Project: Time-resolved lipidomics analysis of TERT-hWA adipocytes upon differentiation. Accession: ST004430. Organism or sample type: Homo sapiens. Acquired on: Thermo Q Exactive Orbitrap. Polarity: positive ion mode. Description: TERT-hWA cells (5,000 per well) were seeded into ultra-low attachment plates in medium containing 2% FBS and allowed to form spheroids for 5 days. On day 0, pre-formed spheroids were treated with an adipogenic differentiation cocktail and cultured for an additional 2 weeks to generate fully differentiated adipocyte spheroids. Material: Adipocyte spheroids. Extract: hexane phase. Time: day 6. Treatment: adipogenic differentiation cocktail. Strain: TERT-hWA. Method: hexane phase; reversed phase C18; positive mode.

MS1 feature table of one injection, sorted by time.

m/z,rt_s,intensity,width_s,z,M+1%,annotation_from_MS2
632.5044,711,2.8e6,13,1,47,
660.5356,711,1.6e6,13,1,50,
653.4338,711,1.3e6,13,1,44,
637.4596,711,5.7e5,16,1,45,
615.4972,713,9.0e5,13,1,42,
610.5414,713,7.6e5,13,1,43,
722.5152,719,2.8e6,11,1,53,
727.4703,719,1.8e6,16,1,54,
750.5463,719,1.6e6,11,1,54,
743.4443,719,6.4e5,13,1,50,
705.4885,719,5.0e5,13,1,56,
589.4813,721,1.1e6,16,1,38,
584.5259,721,6.6e5,13,1,41,DG 32:1; C35H66O5 [M+NH4]+
605.4553,721,2.6e5,16,1,38,
679.4320,724,7.0e5,13,1,45,
724.4898,724,5.6e5,16,1,49,
744.1712,729,3.2e5,16,1,71,
569.4344,740,5.9e5,16,1,37,
666.5317,740,4.8e5,13,1,44,
671.4870,740,4.6e5,13,1,48,
576.5362,740,4.1e5,16,1,39,
694.5628,740,2.6e5,13,1,45,
624.2373,743,3.3e6,16,1,60,
358.2016,753,4.9e5,437,1,29,
610.5407,756,6.0e6,13,1,40,
436.3429,756,1.3e6,367,1,28,C26H46NO4+
324.2173,756,7.2e5,126,1,24,C18H30NO4+
769.5964,756,4.1e5,21,1,48,
764.6409,756,3.3e5,24,1,52,C46H86NO7+
605.5856,759,4.1e6,13,1,39,
626.5146,759,1.3e6,13,1,39,
633.6166,759,6.9e5,13,1,40,
717.5650,759,3.8e5,16,1,46,
609.5346,759,3.7e5,16,-,-,
712.6096,759,3.2e5,19,1,48,
570.5472,759,2.8e5,13,1,39,
743.5806,762,5.3e5,19,1,49,
738.6252,762,4.8e5,21,1,48,C44H84NO7+
586.5204,767,5.0e5,21,1,44,
563.4444,769,1.1e6,19,1,41,
558.4882,772,1.6e6,16,1,35,
369.3519,772,9.4e5,19,1,31,
548.5048,775,2.4e8,13,1,38,
576.5354,775,2.6e7,19,1,41,
475.4153,775,8.1e6,13,1,32,
531.4783,775,3.8e6,13,1,40,
419.3523,775,2.0e6,13,1,25,C27H47O3+
562.5201,775,1.3e6,19,1,50,
492.4416,775,7.1e5,13,1,47,C31H58NO3+
590.5524,775,3.7e5,16,1,45,
535.4744,775,2.7e5,13,-,-,
569.4336,777,1.5e7,24,1,38,
553.4594,777,8.4e6,19,1,39,
703.4725,777,1.2e6,11,1,52,
407.2949,777,9.0e5,13,1,26,
804.5924,777,4.6e5,16,1,61,
647.4103,777,3.0e5,11,1,41,
758.2224,783,6.3e6,14,1,72,
734.4787,791,5.2e5,14,1,49,
762.5100,791,4.4e5,14,1,51,
716.4679,794,3.8e5,16,1,41,
643.5279,797,5.2e5,16,1,45,
638.5726,797,4.6e5,16,1,41,C39H76NO5+
565.5677,799,7.7e6,19,1,39,C36H73N2O2+
587.5493,799,3.8e6,19,1,41,
610.6254,799,2.5e6,19,1,40,
666.6881,799,4.3e5,19,1,48,
603.5229,799,3.3e5,19,1,41,
617.5125,805,6.3e5,16,1,38,
612.5573,805,3.7e5,16,1,45,
529.4628,807,7.0e5,13,1,43,
591.4971,813,2.7e5,13,1,38,
698.2563,818,5.7e6,13,1,67,
797.6280,831,2.6e5,24,1,54,
538.3818,834,2.7e5,13,1,52,
654.5681,837,6.1e5,13,1,44,C39H72O6 [M+NH4]+
659.5236,837,4.3e5,13,1,41,
771.6123,837,3.7e5,21,1,49,
766.6569,837,3.1e5,21,1,52,C46H88NO7+
647.4597,853,7.7e7,13,1,45,
832.2413,853,3.4e6,13,1,77,
429.2410,853,5.7e5,233,1,31,
701.4099,853,4.3e5,21,1,52,
780.5936,855,1.3e6,13,1,60,
808.6248,855,7.4e5,13,1,69,
801.5229,855,6.5e5,13,1,59,
685.4369,855,4.4e5,46,-,-,
785.5482,858,6.8e5,13,1,59,
868.5889,866,6.9e5,14,1,63,
873.5440,866,4.1e5,14,1,64,
778.5783,874,4.7e6,16,1,56,
806.6094,874,2.1e6,16,1,58,
783.5334,874,1.8e6,13,1,56,
799.5075,874,1.2e6,16,1,56,
761.5516,874,2.9e5,16,1,55,
841.6903,877,2.9e5,16,1,55,
772.2750,887,2.6e6,13,1,77,
593.5990,890,1.3e6,19,1,43,
615.5809,890,7.4e5,19,1,43,
638.6570,890,4.1e5,21,1,43,
255.0591,895,2.6e5,300,-,-,
734.6306,898,3.0e5,16,1,51,TG 42:3; C45H80O6 [M+NH4]+
739.5858,898,2.8e5,16,1,48,
682.5993,903,2.9e5,27,1,51,TG 38:1; C41H76O6 [M+NH4]+
906.2609,911,1.9e6,13,1,85,
798.6257,941,5.6e5,16,1,53,
803.5805,941,4.0e5,16,1,50,
751.6249,944,2.9e6,13,1,55,
773.6066,944,1.4e6,13,1,55,
796.6827,944,1.1e6,16,1,62,
733.6140,944,4.9e5,13,1,48,
869.7215,946,3.5e5,21,1,57,
864.7660,946,2.6e5,21,1,57,
846.2940,949,6.3e5,13,1,81,
799.5075,949,4.0e5,13,1,58,
778.5781,949,3.7e5,13,1,52,
783.5338,949,3.1e5,13,1,55,
762.6617,960,9.0e5,24,1,50,TG 44:3; C47H84O6 [M+NH4]+
767.6171,960,7.6e5,24,1,54,
783.5909,960,2.7e5,24,1,52,
980.2795,965,1.6e6,13,1,92,
710.6304,968,4.2e5,16,1,44,TG 40:1; C43H80O6 [M+NH4]+
715.5858,968,3.4e5,16,1,44,
529.4626,973,5.3e5,19,1,40,
669.5439,973,3.9e5,19,1,48,
736.6462,981,5.3e5,16,1,54,
741.6015,981,4.8e5,16,1,52,
414.2703,995,5.3e5,370,-,-,
724.6463,1003,2.8e5,16,1,53,TG 41:1; C44H82O6 [M+NH4]+
672.6276,1005,5.3e5,16,1,46,
650.6459,1005,3.8e5,16,1,48,Cer 42:1;O2; C42H83NO3 [M+H]+
836.6562,1013,4.6e5,13,1,56,
1054.2978,1016,1.7e6,13,1,104,
840.7080,1016,2.6e5,19,1,65,
926.6667,1019,1.1e7,13,1,69,
931.6217,1019,6.1e6,16,1,68,
954.6975,1019,4.0e6,16,1,72,
947.5955,1019,3.6e6,16,1,69,
940.6820,1019,3.3e5,13,1,71,
1010.7605,1019,3.2e5,13,1,72,
790.6927,1024,7.9e6,13,1,57,TG 46:3; C49H88O6 [M+NH4]+
795.6478,1027,4.9e6,16,1,56,C49H88O6 [M+Na]+
811.6218,1027,1.4e6,16,1,53,
818.7236,1027,8.7e5,16,1,55,
1012.6944,1027,2.6e5,16,1,75,
764.6773,1029,2.2e6,24,1,52,
769.6327,1029,1.5e6,27,1,51,
866.7242,1029,4.4e5,19,1,65,TG 52:7; C55H92O6 [M+NH4]+
871.6797,1029,3.9e5,16,1,50,
785.6067,1032,4.6e5,24,1,49,
738.6618,1035,3.9e5,19,1,48,
743.6172,1035,3.1e5,19,1,49,
816.7087,1040,8.9e5,30,1,59,
821.6640,1040,7.7e5,32,1,55,
837.6379,1040,2.8e5,27,1,52,
982.7300,1046,2.7e5,21,1,79,
847.6800,1048,5.1e5,48,1,61,
885.6727,1048,3.7e5,13,1,60,
880.7181,1048,3.7e5,13,1,68,
892.7403,1051,7.4e5,16,1,63,TG 54:8; C57H94O6 [M+NH4]+
897.6955,1051,7.0e5,16,1,58,
913.6695,1051,3.4e5,13,1,60,
335.1257,1056,5.2e5,378,-,-,
804.7088,1056,3.9e5,16,1,50,TG 47:3; C50H90O6 [M+NH4]+
809.6640,1056,3.3e5,16,1,60,
413.2668,1059,1.9e6,502,-,-,
871.6800,1059,2.7e5,19,1,59,C55H92O6 [M+Na]+
1128.3180,1062,1.4e6,13,1,112,
301.1414,1062,1.3e6,376,-,-,
873.6951,1075,1.2e6,16,1,58,
894.7552,1075,1.1e6,32,1,60,
899.7110,1075,9.5e5,16,1,65,
889.6692,1075,4.6e5,19,1,62,
915.6850,1075,4.0e5,16,1,60,
868.7397,1078,1.3e6,21,1,64,
842.7236,1083,6.8e5,21,1,60,TG 50:5; C53H92O6 [M+NH4]+
818.7238,1086,3.8e7,16,1,56,
823.6788,1086,1.6e7,16,1,57,
839.6525,1086,4.1e6,16,1,59,
891.6678,1086,3.0e5,19,1,67,
846.7540,1088,4.3e6,16,1,56,
832.7392,1088,5.3e5,16,1,52,
902.8171,1088,5.1e5,16,1,57,
888.8015,1088,2.9e5,13,1,63,
982.7282,1094,7.3e5,16,1,71,
792.7082,1096,1.9e7,16,1,54,
797.6634,1096,8.6e6,19,1,55,
813.6373,1096,2.2e6,19,1,52,
822.7426,1096,3.8e5,22,1,30,
876.8013,1096,2.8e5,19,1,57,
844.7392,1099,4.7e6,24,1,60,TG 50:4; C53H94O6 [M+NH4]+
873.7729,1099,3.1e5,33,-,-,
849.6947,1102,2.5e6,30,1,55,
766.6927,1102,2.0e6,16,1,52,TG 44:1; C47H88O6 [M+NH4]+
771.6481,1102,1.0e6,19,1,55,C47H88O6 [M+Na]+
787.6222,1102,2.6e5,16,1,54,
865.6696,1105,7.4e5,33,1,58,
920.7715,1113,8.0e5,16,1,66,
925.7269,1113,6.5e5,16,1,61,
941.7007,1113,2.9e5,16,1,63,
